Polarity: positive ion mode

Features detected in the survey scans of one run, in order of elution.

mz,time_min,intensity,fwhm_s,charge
100.511,5.76,1.6e1,5,-
171.993,5.78,1.7e1,5,-
114.976,5.78,1.0e1,4,-
156.966,5.80,9.9e0,4,-
115.966,5.81,1.8e1,12,-
169.983,5.81,1.3e1,4,-
759.206,5.83,6.1e0,7,-
102.031,5.84,6.1e0,4,-
250.985,5.89,1.4e1,2,-
237.962,5.89,3.0e1,4,-
139.041,5.90,2.1e1,3,-
169.984,5.90,1.3e1,4,-
358.148,5.91,2.1e1,5,-
130.012,5.92,9.1e0,5,-
140.995,5.92,5.1e0,5,-
241.883,5.94,8.1e0,5,-
1467.553,5.94,9.1e0,4,-
149.954,5.95,1.0e1,5,-
1705.950,5.96,1.2e1,6,-
411.028,5.97,4.1e0,3,-
112.018,5.98,2.7e1,47,-
110.020,5.98,1.7e1,5,-
1707.961,5.98,1.5e1,4,-
171.992,6.02,1.4e1,2,-
186.964,6.04,3.3e1,5,-
775.212,6.04,1.7e1,6,-
114.974,6.05,8.1e0,5,-
131.976,6.05,5.5e0,7,-
659.208,6.06,3.1e1,4,-
112.015,6.06,2.3e1,7,-
149.958,6.06,9.1e0,4,-
117.966,6.06,7.1e0,4,-
169.980,6.07,1.5e1,4,-
111.521,6.08,1.0e1,8,-
100.012,6.08,4.1e0,9,-
236.950,6.09,8.0e0,4,-
171.997,6.11,1.2e1,4,-
126.948,6.11,5.5e0,4,-
169.977,6.11,1.6e1,4,-
102.094,6.12,8.1e0,2,-
171.154,6.12,4.1e0,6,-
672.216,6.13,1.1e1,5,-
114.977,6.15,1.1e1,4,-
100.510,6.16,1.5e1,7,-
184.985,6.16,7.1e0,8,-
112.020,6.17,2.1e1,3,-
156.971,6.19,1.6e1,10,-
110.018,6.20,1.6e1,5,-
169.987,6.20,1.5e1,4,-
557.175,6.22,2.7e1,6,-
112.959,6.22,1.5e1,8,-
115.967,6.22,1.4e1,2,-
149.956,6.22,7.1e0,8,-
117.966,6.22,7.1e0,3,-
227.026,6.24,1.2e1,3,-
115.079,6.24,6.4e0,4,-
316.156,6.24,6.1e0,4,-
111.989,6.26,2.2e1,3,-
690.222,6.27,1.2e1,5,-
114.969,6.29,1.1e1,5,-
112.522,6.30,7.1e0,4,-
145.932,6.31,1.5e1,3,-
432.150,6.31,4.1e0,4,-
112.017,6.32,2.6e1,16,-
111.981,6.32,2.1e1,3,-
613.159,6.32,1.2e1,4,-
171.994,6.33,1.2e1,10,-
143.042,6.33,4.1e0,11,-
111.519,6.35,1.0e1,3,-
479.152,6.37,9.1e0,4,-
169.979,6.38,2.5e1,3,-
764.225,6.38,1.5e1,5,-
201.009,6.38,5.1e0,4,-
559.182,6.38,1.7e1,5,-
547.288,6.38,1.5e1,3,-
102.090,6.38,5.2e0,4,-
115.968,6.39,2.1e1,5,-
139.989,6.40,1.1e1,4,-
100.015,6.43,5.1e0,5,-
115.964,6.44,1.5e1,3,-
124.955,6.45,4.1e0,5,-
111.521,6.46,1.1e1,4,-
184.988,6.47,1.0e1,5,-
114.973,6.48,1.1e1,4,-
140.993,6.49,7.9e0,6,-
110.020,6.49,2.3e1,16,-
139.984,6.49,2.1e1,4,-
111.518,6.49,9.1e0,12,-
115.968,6.50,1.9e1,3,-
109.021,6.50,3.0e0,3,-
138.983,6.51,4.3e0,3,-
126.960,6.52,5.1e0,3,-
125.964,6.52,4.1e0,5,-
1469.399,6.53,2.0e0,4,-
140.988,6.54,7.8e0,3,-
112.020,6.55,2.9e1,5,-
102.013,6.55,7.7e0,3,-
113.014,6.55,7.1e0,3,-
111.985,6.56,2.6e1,8,-
169.982,6.57,1.9e1,9,-
100.512,6.57,1.3e1,6,-
156.968,6.57,1.0e1,8,-
110.522,6.57,4.1e0,4,-
145.935,6.58,1.7e1,4,-
102.092,6.58,1.0e1,3,-
117.935,6.58,6.9e0,11,-
112.959,6.59,1.2e1,7,-
143.042,6.59,6.1e0,6,-
137.985,6.60,6.1e0,3,-
258.888,6.60,6.1e0,4,-
113.015,6.62,8.1e0,5,-
549.303,6.63,6.1e0,5,-
1279.195,6.63,3.0e0,3,-
101.510,6.65,4.1e0,3,-
101.007,6.65,2.1e0,5,-
145.956,6.66,1.5e1,6,-
169.974,6.66,1.3e1,4,-
133.105,6.66,5.1e0,3,-
1483.559,6.66,2.0e0,4,-
183.967,6.67,2.0e0,6,-
153.128,6.67,2.0e0,4,-
112.020,6.69,2.4e1,3,-
154.992,6.71,1.9e1,5,-
147.050,6.71,2.0e0,4,-
101.514,6.72,6.1e0,5,-
137.993,6.72,5.1e0,5,-
156.972,6.73,1.2e1,3,-
112.517,6.73,5.1e0,3,-
115.969,6.74,1.7e1,7,-
102.507,6.74,4.1e0,3,-
109.989,6.74,3.0e0,4,-
144.987,6.75,7.1e0,5,-
1461.457,6.76,1.0e1,2,-
127.967,6.76,4.1e0,3,-
113.011,6.78,5.1e0,4,-
149.957,6.79,6.1e0,4,-
155.978,6.79,4.1e0,4,-
453.779,6.80,3.0e0,2,-
131.966,6.81,7.4e0,6,-
139.021,6.81,4.1e0,7,-
143.042,6.82,4.1e0,5,-
158.005,6.82,1.7e1,7,-
184.997,6.82,8.1e0,3,-
467.266,6.82,3.0e0,3,-
199.988,6.83,5.1e0,3,-
112.959,6.84,1.2e1,3,-
117.962,6.85,5.1e0,5,-
110.022,6.86,2.2e1,19,-
145.935,6.86,2.0e1,10,-
147.974,6.87,9.1e0,2,-
149.027,6.87,3.0e0,4,-
111.523,6.88,1.0e1,7,-
139.017,6.88,7.1e0,2,-
112.018,6.90,3.7e1,26,-
137.992,6.90,6.1e0,5,-
149.953,6.92,6.1e0,5,-
138.975,6.92,4.1e0,4,-
115.962,6.93,1.6e1,5,-
243.891,6.93,9.1e0,3,-
143.960,6.94,1.1e1,3,-
100.509,6.96,1.7e1,38,-
126.959,6.96,1.3e1,6,-
111.520,6.97,1.3e1,6,-
114.982,6.98,6.1e0,4,-
128.032,6.98,4.1e0,9,-
138.984,6.98,3.4e0,5,-
599.303,6.98,1.2e1,5,-
156.960,6.98,9.1e0,5,-
158.006,6.99,1.6e1,6,-
241.889,6.99,1.5e1,4,-
169.977,7.00,1.5e1,10,-
849.258,7.00,3.0e0,3,-
111.985,7.01,2.7e1,10,-
839.272,7.02,5.1e0,4,-
117.939,7.03,1.1e1,5,-
100.011,7.05,5.1e0,4,-
147.974,7.05,4.3e0,2,-
110.524,7.06,4.1e0,3,-
111.522,7.07,8.8e0,5,-
126.956,7.07,8.1e0,5,-
143.957,7.07,7.1e0,5,-
102.012,7.07,5.8e0,5,-
528.171,7.08,3.3e1,3,-
154.992,7.08,1.6e1,3,-
114.969,7.08,1.3e1,3,-
156.969,7.08,1.0e1,4,-
133.104,7.11,1.1e1,7,-
528.160,7.12,3.6e1,4,-
713.398,7.12,2.2e1,4,-
714.378,7.12,9.1e0,4,-
387.149,7.13,1.2e1,7,-
177.127,7.14,1.5e1,4,-
159.968,7.14,1.0e1,7,-
149.136,7.15,2.9e1,3,-
159.117,7.15,1.5e1,4,-
145.941,7.15,1.4e1,5,-
135.120,7.15,1.3e1,7,-
102.091,7.16,7.1e0,7,-
294.222,7.17,2.7e1,6,-
112.517,7.17,9.1e0,3,-
